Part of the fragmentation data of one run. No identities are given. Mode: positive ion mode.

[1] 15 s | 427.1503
90.978 6
96.922 5
98.917 3
117.984 3
134.018 5
158.964 8
164.920 11
177.059 29
180.890 3
186.910 3
191.076 100
192.080 10
200.038 16
201.047 3
207.051 6
214.005 4
216.922 3
222.877 4
248.098 3
289.086 4
290.134 3
329.129 4
332.068 4
333.039 4
355.155 4
359.168 5
368.122 3
416.185 4

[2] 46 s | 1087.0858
120.082 6
166.085 18
278.123 2
365.239 2
448.174 2
572.105 2
921.232 2
922.010 100
922.125 4
923.014 26
923.101 2
924.018 5

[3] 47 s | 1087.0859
103.058 2
120.079 6
120.103 2
129.104 2
166.086 19
166.114 2
167.089 3
168.073 2
328.135 2
362.183 2
493.183 2
689.206 2
716.068 2
746.238 2
782.426 2
796.923 2
824.464 2
922.009 100
922.274 1
922.922 1
923.013 29
924.014 4
925.002 1

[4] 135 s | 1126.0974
53.931 4
67.995 5
146.062 4
147.063 4
148.114 5
156.912 5
159.086 7
188.069 39
189.075 7
203.053 5
205.052 5
205.096 100
206.100 19
206.135 7
251.104 7
366.193 5
387.165 5
556.067 5
567.218 5
588.569 5
602.307 4
790.477 5
886.203 4
922.010 26
923.014 8
924.004 8
924.046 5
1070.144 5

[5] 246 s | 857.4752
171.148 19
199.145 18
217.135 12
227.103 20
229.156 22
244.128 17
245.126 14
263.142 17
268.159 14
296.163 13
300.165 13
316.165 23
344.180 100
345.182 21
367.231 21
428.218 12
486.302 23
491.253 26
514.304 19
588.303 63
589.299 23
594.320 16
597.161 13
645.343 13
659.345 30
660.347 14
689.428 19
857.471 50

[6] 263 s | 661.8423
86.094 13
103.050 14
121.086 13
183.150 12
230.113 76
242.154 12
245.112 100
246.117 39
263.141 13
271.961 13
298.176 13
300.194 26
301.189 17
320.168 14
356.142 13
360.190 21
365.216 16
373.169 14
386.891 14
428.266 22
467.291 15
496.315 20
502.306 12
523.250 13
556.306 12
583.323 25
636.270 16
643.440 12

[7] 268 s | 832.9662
244.128 37
245.113 100
246.120 12
263.133 12
275.121 10
296.214 11
341.170 11
360.193 24
380.257 11
467.291 12
473.271 23
473.331 10
508.249 12
531.729 10
583.326 17
607.254 10
628.342 10
640.388 10
697.692 10
711.708 12
738.374 11
739.435 10
743.238 13
827.438 57
828.430 18
829.443 10
829.586 11
831.438 11

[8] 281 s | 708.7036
181.053 17
183.109 25
200.098 17
200.139 100
201.118 36
201.141 35
219.079 17
228.130 33
229.117 31
229.153 16
245.119 23
332.162 16
338.229 17
360.190 37
368.663 17
407.744 19
461.559 18
500.147 17
518.799 19
567.247 16
632.987 30
633.350 24
634.328 15
634.666 16
635.673 18
638.317 17
647.228 15
699.342 18

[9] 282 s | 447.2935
110.072 8
116.079 8
122.928 7
123.109 7
145.048 10
148.997 7
149.025 7
154.093 10
160.092 10
165.140 8
176.046 7
198.084 10
203.115 11
220.057 8
277.106 8
282.897 8
297.159 8
299.078 7
314.946 7
326.656 8
338.207 8
348.124 8
364.169 8
392.180 10
392.211 10
413.253 8
425.261 9
447.293 100

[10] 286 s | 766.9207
211.147 14
229.157 11
344.182 100
345.183 14
360.190 8
363.251 9
381.213 11
409.206 12
410.207 13
455.261 9
456.279 10
459.281 8
480.282 13
484.292 8
496.304 11
508.277 72
509.280 14
511.723 10
555.320 10
583.322 37
583.391 8
584.320 12
606.749 9
607.340 65
608.349 23
609.347 14
653.479 9
682.397 14

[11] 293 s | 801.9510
183.148 8
197.134 8
199.034 9
199.140 9
245.114 9
264.098 9
275.038 9
286.167 8
308.193 16
309.190 9
319.325 9
344.187 13
358.207 10
360.191 100
361.188 29
415.317 8
453.247 10
467.171 9
479.109 9
518.292 8
519.287 11
533.059 9
552.375 10
624.369 9
632.535 10
638.350 10
678.777 11
799.405 16

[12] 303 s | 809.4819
87.043 15
115.036 14
161.166 12
200.104 14
229.137 15
245.039 16
256.144 17
350.119 14
352.097 14
361.216 16
369.193 15
376.223 29
377.217 14
424.798 13
434.253 12
437.341 14
452.304 14
473.093 17
473.278 100
473.344 17
474.276 42
531.069 13
573.353 18
635.688 15
649.172 12
657.347 13
672.298 15
690.846 12

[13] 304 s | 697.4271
120.079 12
131.066 10
133.087 10
155.077 11
195.118 12
197.164 22
201.089 11
209.088 10
229.152 11
253.124 13
279.172 11
280.126 14
288.161 14
340.889 11
376.223 12
391.243 10
422.167 10
427.950 12
446.984 10
473.274 100
474.277 15
475.260 11
510.852 10
578.863 11
620.884 10
657.413 11
685.069 13
691.421 10

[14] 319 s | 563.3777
132.099 8
135.009 8
145.062 8
160.020 12
182.017 9
183.145 10
243.148 9
248.076 9
252.069 8
260.127 8
261.909 8
269.094 8
282.904 8
300.213 8
308.156 7
345.163 8
356.970 9
357.992 7
365.737 11
376.837 7
378.166 10
416.976 8
427.186 11
437.124 7
460.965 13
543.288 9
561.155 10
563.376 100

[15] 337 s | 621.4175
125.995 14
135.116 10
140.012 9
165.984 11
169.020 11
211.053 10
235.134 9
261.057 9
302.145 10
363.172 13
364.218 12
368.353 8
379.985 10
382.952 11
406.749 9
410.478 8
413.985 10
423.177 8
444.286 13
450.268 8
476.020 9
477.965 8
481.287 10
526.501 11
601.312 9
610.462 12
618.801 9
621.418 100

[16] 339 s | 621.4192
117.090 8
129.104 8
131.006 9
135.007 7
151.002 7
184.115 10
207.130 9
235.140 7
252.088 9
252.953 7
297.207 11
339.887 9
366.441 7
375.985 7
376.058 7
377.023 7
415.297 11
440.014 7
448.814 7
452.223 7
475.452 7
490.894 9
502.074 8
516.248 8
521.029 9
557.014 9
614.738 10
621.418 100

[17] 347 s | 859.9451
129.101 17
135.002 20
159.088 14
175.029 16
205.096 61
206.099 28
231.078 18
333.192 100
334.195 48
358.900 14
359.147 20
456.170 19
457.157 21
474.163 62
475.167 27
587.246 93
590.253 17
599.344 16
626.389 15
660.375 24
662.469 19
700.338 62
717.391 37
718.401 16
767.012 18
769.348 16
770.186 16
830.471 16

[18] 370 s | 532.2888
115.049 8
118.084 17
119.084 20
120.097 8
135.074 8
182.997 8
190.994 7
192.950 10
199.179 9
209.008 8
229.977 10
263.056 9
276.174 9
285.145 10
291.929 8
303.124 7
311.986 8
342.233 7
363.892 8
410.957 8
417.983 7
437.129 7
437.193 100
438.131 7
438.195 76
439.203 18
458.063 8
529.138 8

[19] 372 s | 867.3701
105.068 5
130.997 4
151.007 4
268.865 4
300.076 6
340.672 4
383.407 5
384.930 5
400.017 5
409.025 5
409.230 4
424.245 4
435.472 4
437.196 9
450.462 4
451.404 4
452.164 5
453.168 100
453.265 4
454.172 41
455.168 34
456.167 9
536.986 6
581.060 4
655.121 4
695.971 4
773.300 4
835.000 4

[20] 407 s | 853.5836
104.121 19
135.005 18
233.172 15
274.966 16
405.991 18
408.049 20
465.037 21
496.880 16
526.238 20
551.501 30
563.536 15
596.345 16
598.036 26
605.013 18
617.689 19
652.189 17
653.596 17
662.059 15
684.029 16
689.827 21
733.553 18
759.046 17
760.945 15
779.055 16
799.433 15
807.997 22
809.031 20
853.585 100

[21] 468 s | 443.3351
91.053 10
107.089 10
111.116 12
165.087 14
175.819 14
176.062 10
181.112 12
198.994 12
206.969 10
215.122 10
218.876 10
224.881 11
239.039 12
278.962 8
283.259 9
284.276 8
297.231 10
299.284 12
329.284 11
340.322 9
341.340 8
342.229 9
345.233 12
370.979 9
385.297 9
415.017 8
440.435 11
443.332 100

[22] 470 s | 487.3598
119.084 9
135.079 10
137.138 8
148.955 8
150.968 6
153.127 12
223.037 10
231.097 9
255.159 10
272.017 9
279.032 9
291.923 7
300.190 8
315.179 12
317.201 8
329.952 8
334.289 5
370.941 9
371.163 7
388.457 5
395.102 7
403.049 8
410.913 10
427.207 8
431.676 8
476.068 5
478.666 11
487.362 100

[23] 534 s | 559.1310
117.088 6
136.076 8
178.903 7
191.179 7
194.037 7
203.124 7
216.922 7
225.060 6
233.163 7
246.854 6
250.182 6
259.118 7
283.707 6
284.816 7
302.056 8
315.977 6
329.126 6
339.221 7
357.070 7
357.895 8
365.186 9
374.168 9
409.741 7
459.694 8
490.190 8
522.155 6
556.865 10
559.131 100

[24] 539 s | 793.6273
81.020 8
123.069 8
124.041 8
126.051 8
138.052 8
150.089 8
165.076 12
177.108 8
178.136 9
180.096 10
198.975 9
220.166 18
220.198 8
221.173 69
222.181 25
236.162 18
237.163 13
250.176 100
250.222 13
251.180 23
254.172 8
266.171 38
272.194 8
362.299 27
408.309 15
409.312 22
478.417 8
663.451 8

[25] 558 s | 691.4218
97.103 13
123.115 14
186.116 15
187.881 12
189.008 12
221.229 16
239.233 26
241.984 12
267.121 14
300.789 12
347.768 12
363.319 12
363.926 12
419.239 12
480.973 12
485.868 12
550.498 18
551.504 84
552.502 18
552.608 12
553.510 18
660.188 13
687.162 12
687.438 16
688.456 17
689.450 17
689.529 18
691.415 100

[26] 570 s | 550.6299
87.045 15
121.064 18
133.092 15
140.056 17
159.133 16
185.079 12
205.049 15
211.094 11
218.920 12
223.001 15
265.084 14
279.151 12
281.088 14
287.159 14
311.298 12
341.954 12
365.265 13
377.194 14
390.980 13
391.270 13
419.394 14
439.242 16
463.320 12
477.113 12
547.340 13
547.375 18
548.372 13
550.629 100

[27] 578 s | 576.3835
74.015 14
89.057 15
117.094 14
197.120 17
221.164 17
300.144 15
320.036 15
331.047 14
344.786 17
371.151 12
381.300 14
407.282 21
411.328 14
417.239 12
421.289 12
437.985 13
476.389 20
482.714 15
510.442 19
534.317 15
537.311 100
537.384 15
538.310 46
539.024 15
541.337 14
573.361 19
573.532 14
576.384 50

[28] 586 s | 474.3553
80.948 12
135.049 14
135.116 11
137.099 13
139.007 11
154.059 12
162.048 11
169.092 16
171.068 13
187.157 13
232.102 16
243.793 13
250.102 13
251.047 13
282.099 11
305.140 17
309.215 14
327.897 16
362.231 33
369.224 11
414.273 12
417.289 12
431.226 12
447.287 15
471.330 37
471.421 11
472.082 13
474.358 100

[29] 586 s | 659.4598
87.045 7
107.971 10
108.087 10
111.084 8
124.046 10
151.151 8
158.127 8
185.082 9
241.159 8
271.123 8
334.140 9
335.136 8
353.202 9
354.211 8
383.135 8
418.277 12
436.232 10
464.275 8
465.331 7
487.303 14
495.268 11
511.405 8
547.329 11
551.327 11
599.434 18
600.446 11
631.401 8
659.461 100

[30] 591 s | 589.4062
87.108 9
161.974 10
174.010 13
198.924 9
199.073 15
199.129 100
200.132 14
201.129 16
205.961 11
216.933 10
226.957 10
227.119 11
249.220 9
251.148 9
291.230 13
295.117 11
301.139 11
302.152 10
309.326 12
413.264 27
414.262 15
418.214 12
531.311 12
551.365 13
571.530 10
586.930 10
587.417 11
587.468 12

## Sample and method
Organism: Pseudomonas aeruginosa
Instrument: maXis
Preparation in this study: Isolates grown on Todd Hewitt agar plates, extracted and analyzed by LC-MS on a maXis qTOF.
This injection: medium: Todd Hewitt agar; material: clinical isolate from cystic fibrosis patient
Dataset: CF Strains Todd Hewitt Agar
